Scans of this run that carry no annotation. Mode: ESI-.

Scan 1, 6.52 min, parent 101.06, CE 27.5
100.93 100
57.06 2
73.05 1

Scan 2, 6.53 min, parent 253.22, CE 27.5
234.90 100
253.06 25
236.15 13
233.85 11
243.98 8
209.08 7
240.00 6
191.17 5

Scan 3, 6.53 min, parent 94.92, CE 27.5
94.79 100
65.01 1
77.07 1
72.94 1

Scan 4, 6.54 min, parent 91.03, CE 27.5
91.03 100
70.95 8
58.96 6
88.95 4

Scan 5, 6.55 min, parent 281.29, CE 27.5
271.32 100
271.99 78
262.97 60
236.54 55
259.90 22
273.06 16
244.05 13
255.24 13
274.48 11
250.10 11
258.95 10
261.91 9
280.94 8
277.45 7
137.12 7
260.78 6
237.27 5
249.44 4
264.21 4

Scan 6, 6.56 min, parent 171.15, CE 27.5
171.09 100
127.07 39
153.05 16
126.21 6
143.14 4
128.22 4
125.21 4
154.07 3
78.93 2
86.26 2
111.09 2
74.69 2
109.16 2

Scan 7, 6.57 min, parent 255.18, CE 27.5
236.93 100
255.15 35
235.95 25
245.92 15
237.89 11
210.42 10
233.91 8
211.17 5

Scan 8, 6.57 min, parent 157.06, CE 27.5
157.02 100
112.78 11
138.97 6
129.06 2
111.03 1
95.07 1
71.02 1

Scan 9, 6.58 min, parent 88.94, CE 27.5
88.88 100

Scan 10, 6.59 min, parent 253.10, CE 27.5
234.93 100
253.08 29
234.11 18
231.07 16
209.10 14
243.44 9
244.40 7
191.11 6
160.89 4

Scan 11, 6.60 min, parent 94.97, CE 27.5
94.99 100
93.93 6

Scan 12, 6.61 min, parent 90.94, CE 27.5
90.94 100
71.02 9
59.03 5
89.00 3

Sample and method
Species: Rattus norvegicus
Instrument: Thermo Q Exactive Orbitrap
Method: negative mode, reversed phase C18-PFP
Material: brain tissue
Sample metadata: chromatography: Reversed phase; ACE Excel 2 C18-PFP (100 x 2.1mm, 2um)
Dataset: Cocaine administration and withdrawal
